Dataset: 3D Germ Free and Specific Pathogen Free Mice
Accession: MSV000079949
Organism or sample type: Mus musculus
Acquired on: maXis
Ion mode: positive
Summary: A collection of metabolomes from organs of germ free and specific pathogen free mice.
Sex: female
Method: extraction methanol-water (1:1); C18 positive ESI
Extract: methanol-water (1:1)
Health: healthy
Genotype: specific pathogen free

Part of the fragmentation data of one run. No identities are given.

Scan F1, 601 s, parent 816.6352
mz,intensity
184.076,100
537.391,16
99.125,14
587.354,13
133.090,13
505.813,13
215.150,13
654.639,13
813.472,13
193.119,12
94.047,12
441.205,11
342.774,11
420.164,11
538.324,11
799.634,11
397.256,11
125.143,10
640.727,10
136.065,10
420.253,10
282.280,10
341.336,9
415.292,9
735.527,9
815.009,9
352.257,9
215.103,9

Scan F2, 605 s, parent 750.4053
mz,intensity
709.382,100
710.385,70
711.379,61
712.384,26
170.966,9
107.974,9
712.147,8
713.387,8
233.115,8
709.215,8
710.494,7
87.061,7
115.077,7
372.921,7
131.091,7
480.411,7
613.539,7
475.929,7
184.076,7
247.203,7
419.210,7
244.178,7
185.884,6
709.546,6
168.106,6
309.171,6
642.897,6
709.583,6

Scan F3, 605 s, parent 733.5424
mz,intensity
733.540,100
184.076,26
478.483,12
134.092,12
329.155,11
537.385,10
291.196,9
201.165,9
226.151,9
285.290,9
319.927,9
369.180,9
235.128,9
347.216,9
146.913,9
357.149,9
177.112,8
186.128,8
346.157,8
265.070,8
185.074,8
207.029,8
306.907,8
449.304,8
730.463,8
283.275,8
633.957,8
455.151,8

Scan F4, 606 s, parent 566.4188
mz,intensity
400.283,100
286.215,93
287.220,30
384.251,17
286.256,15
383.275,15
425.393,15
337.104,15
428.320,14
271.197,14
239.098,14
130.100,13
258.190,12
320.297,12
109.071,12
365.386,12
242.181,12
265.034,12
410.187,12
354.235,11
371.238,11
182.093,11
503.262,11
563.456,11
198.078,11
222.812,11
371.166,11
435.329,11

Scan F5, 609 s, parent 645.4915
mz,intensity
645.491,100
361.238,12
441.287,10
90.982,10
117.096,10
624.419,10
152.961,10
225.112,9
431.968,9
409.142,9
154.084,9
443.421,9
89.066,9
321.205,9
255.091,9
275.149,9
153.089,8
223.912,8
341.161,8
530.261,8
601.404,8
148.927,8
292.110,8
643.251,8
643.498,8
156.888,8
329.165,8
223.115,8

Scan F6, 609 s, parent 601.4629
mz,intensity
601.464,100
101.069,18
308.295,13
259.101,12
207.129,11
347.250,11
283.269,11
297.114,11
464.156,11
277.147,11
599.375,11
223.210,10
296.293,10
435.355,10
535.308,10
599.507,10
284.814,10
553.377,10
458.346,10
599.454,10
415.267,9
445.353,9
560.342,9
116.967,9
173.018,9
269.001,9
330.152,9
377.222,9

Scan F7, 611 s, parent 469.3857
mz,intensity
469.383,100
466.305,12
255.889,12
408.379,12
147.123,11
319.199,11
109.105,11
95.090,11
283.052,11
110.108,10
220.138,10
234.081,10
132.102,10
175.118,10
403.385,10
219.214,9
123.117,9
132.056,9
202.139,9
371.173,9
383.245,9
428.299,9
466.365,9
467.335,9
176.072,9
452.416,9
371.261,8
401.096,8

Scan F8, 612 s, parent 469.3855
mz,intensity
469.386,100
273.226,10
135.127,9
179.078,8
281.145,8
335.293,7
105.004,7
177.110,7
141.020,7
215.179,7
95.094,7
141.072,7
285.146,7
345.189,7
467.552,6
180.152,6
193.023,6
328.265,6
467.331,6
121.103,6
270.244,6
274.799,6
467.370,6
410.861,6
293.163,6
107.090,6
193.205,6
310.263,6

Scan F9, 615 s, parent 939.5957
mz,intensity
939.597,100
694.373,15
732.422,11
750.427,11
528.298,11
937.659,8
527.304,7
416.197,7
695.366,7
307.277,7
415.169,7
733.422,6
447.361,6
926.932,6
606.470,5
662.194,5
149.063,5
675.354,5
637.330,5
901.025,5
335.053,5
582.239,5
583.376,5
620.338,5
638.300,5
277.130,4
793.330,4
273.160,4

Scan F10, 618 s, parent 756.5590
mz,intensity
756.558,100
711.376,21
184.072,19
237.258,16
97.084,16
487.364,16
231.131,15
388.317,15
613.554,15
157.126,15
447.362,14
200.121,14
245.108,14
712.381,14
218.152,13
133.100,13
589.403,13
321.164,12
710.726,12
586.372,12
366.226,12
712.470,12
470.055,12
577.544,12
259.206,11
284.116,11
753.481,11
159.066,11

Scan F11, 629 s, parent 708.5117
mz,intensity
607.392,100
551.329,69
663.450,67
495.265,54
664.462,40
552.332,31
608.395,29
609.391,14
184.075,12
439.208,12
496.271,11
553.350,9
245.114,9
665.461,8
497.270,8
371.169,7
285.814,7
130.108,7
608.466,7
587.394,6
344.802,6
664.562,6
109.107,6
257.137,6
301.106,5
495.362,5
217.120,5
496.331,5

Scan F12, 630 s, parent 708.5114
mz,intensity
663.454,100
607.390,57
551.326,49
495.268,37
664.461,35
608.392,22
552.329,22
496.275,20
665.455,15
553.326,8
496.376,6
551.404,5
607.492,5
708.520,5
52.990,4
147.048,4
705.507,4
609.393,4
484.276,4
662.818,4
495.044,4
329.153,4
432.312,4
441.219,4
687.468,4
313.011,4
371.235,4
551.471,4

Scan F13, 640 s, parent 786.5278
mz,intensity
124.090,100
125.091,35
184.075,16
786.519,15
203.129,14
200.121,12
521.755,10
258.165,9
658.440,9
269.112,9
369.193,8
416.238,8
458.285,8
113.954,8
123.092,8
87.049,8
313.367,8
475.424,8
255.165,8
261.176,8
475.288,8
127.088,8
172.109,8
449.318,7
515.286,7
126.088,7
371.141,7
430.120,7

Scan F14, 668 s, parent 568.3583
mz,intensity
172.082,100
568.361,99
310.255,93
331.113,54
409.321,42
310.307,40
311.263,31
231.113,25
214.090,23
332.114,23
282.278,22
522.367,20
436.333,20
283.283,19
271.090,18
355.272,16
173.086,15
333.113,14
231.143,13
566.507,13
566.618,13
144.089,13
172.107,13
327.328,13
311.295,12
312.371,12
284.292,12
417.219,12

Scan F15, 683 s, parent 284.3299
mz,intensity
284.330,100
282.236,21
90.982,19
81.041,19
93.077,19
282.210,18
159.096,17
184.216,17
187.098,17
196.133,17
129.148,16
229.192,16
195.138,16
276.346,16
194.780,15
182.104,15
78.957,15
178.068,15
100.117,14
197.111,13
243.287,13
282.277,12
137.096,12
172.103,12
266.249,12
184.076,12
186.915,12
82.947,11

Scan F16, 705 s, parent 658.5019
mz,intensity
658.500,100
546.370,28
656.472,26
525.193,17
184.106,15
354.975,15
449.331,15
225.078,14
544.351,14
275.129,14
290.224,14
367.266,14
404.228,14
596.282,14
231.930,14
300.282,14
215.063,13
482.309,13
197.082,13
211.096,13
265.103,13
375.129,13
654.493,13
639.727,13
655.462,13
643.600,12
244.987,12
656.513,12

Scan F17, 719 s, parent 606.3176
mz,intensity
606.315,100
282.316,52
560.335,40
603.406,25
177.115,18
375.290,17
603.455,17
469.348,16
283.315,15
270.989,15
520.575,15
604.470,14
275.211,14
494.269,14
243.234,13
517.114,13
351.216,13
165.096,12
91.986,12
124.089,12
266.960,12
478.461,12
144.124,11
151.147,11
203.070,11
465.257,11
327.214,11
431.266,11

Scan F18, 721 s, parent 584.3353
mz,intensity
584.338,100
172.081,91
409.321,61
310.257,56
154.071,47
347.093,27
508.333,25
410.328,23
174.079,23
311.262,19
272.098,19
184.896,17
193.137,16
355.272,16
310.295,15
176.020,15
271.136,14
349.094,13
411.331,13
100.025,13
436.330,12
280.998,11
144.089,11
162.998,11
582.253,11
263.057,10
309.276,10
355.955,10

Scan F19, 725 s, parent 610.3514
mz,intensity
610.350,100
336.272,66
154.070,55
271.094,52
282.316,44
435.344,39
172.081,38
608.314,24
607.324,22
347.091,21
534.354,21
283.314,14
436.348,13
349.088,13
237.135,12
337.275,12
462.357,11
437.341,11
599.133,10
155.075,10
176.025,10
237.165,9
463.348,9
608.533,9
225.109,9
417.507,9
564.429,9
174.080,9

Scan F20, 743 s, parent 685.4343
mz,intensity
685.434,100
375.101,20
553.325,19
226.956,18
89.068,18
311.290,16
165.084,16
395.309,15
112.088,15
97.111,15
205.043,14
359.028,14
300.995,14
459.257,14
107.978,14
319.217,13
504.356,13
481.292,13
683.638,13
378.899,12
521.218,12
529.382,12
343.222,12
400.971,12
361.030,12
525.411,12
175.002,12
300.116,12

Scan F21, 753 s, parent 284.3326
mz,intensity
284.332,100
60.975,15
218.119,15
201.052,15
134.099,14
215.138,14
145.100,13
163.151,13
197.137,12
148.997,12
160.040,12
170.104,12
240.283,12
242.271,12
270.081,12
82.952,11
97.099,11
116.102,11
240.230,11
109.107,11
164.087,11
198.230,11
200.106,11
217.090,10
268.293,10
282.218,10
226.127,9
213.125,9

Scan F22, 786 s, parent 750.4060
mz,intensity
709.379,100
711.376,79
712.374,45
710.385,43
216.923,21
429.196,15
183.219,14
395.213,14
283.138,13
488.984,13
163.006,13
371.157,13
463.924,13
747.599,13
214.078,13
587.084,13
386.177,13
173.122,12
372.169,12
133.090,12
397.188,12
500.279,12
226.955,11
147.087,11
239.981,11
468.977,11
478.844,11
208.886,11

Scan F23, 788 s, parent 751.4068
mz,intensity
709.384,100
711.380,65
710.380,31
712.384,21
87.046,13
216.929,11
200.999,10
386.180,10
193.014,9
115.072,8
411.029,8
185.134,8
693.339,8
713.381,8
747.462,8
137.856,8
80.953,8
258.953,8
389.202,8
200.123,8
611.540,8
364.892,7
709.455,7
242.924,7
333.214,7
419.007,7
175.139,7
250.178,7

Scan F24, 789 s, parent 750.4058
mz,intensity
709.375,100
710.381,59
711.380,47
712.390,19
226.948,13
747.488,8
270.976,7
542.806,7
260.959,7
107.972,7
159.121,6
392.948,6
704.669,6
711.470,6
200.114,6
258.266,6
387.185,6
499.088,6
249.973,6
130.162,6
164.005,6
181.081,6
296.145,6
407.843,5
429.121,5
429.236,5
559.513,5
666.167,5

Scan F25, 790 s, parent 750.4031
mz,intensity
709.375,100
711.379,83
710.379,41
712.377,26
216.920,11
709.442,9
226.950,8
713.382,7
709.527,6
242.924,6
185.147,5
270.975,5
283.261,5
87.053,5
138.033,5
282.322,5
407.136,5
177.106,5
692.123,5
299.165,5
135.002,4
381.883,4
117.111,4
182.856,4
284.940,4
103.045,4
386.277,4
699.694,4

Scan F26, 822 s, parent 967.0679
mz,intensity
922.013,100
923.009,64
761.434,19
774.694,19
325.917,17
736.109,16
826.101,16
923.138,16
955.888,15
822.414,15
786.992,14
922.137,14
796.501,14
918.296,14
802.267,13
708.813,13
751.762,13
263.006,12
832.718,12
498.196,12
944.204,12
589.200,11
660.720,11
131.009,11
746.712,11
450.899,10
136.980,10
847.098,10
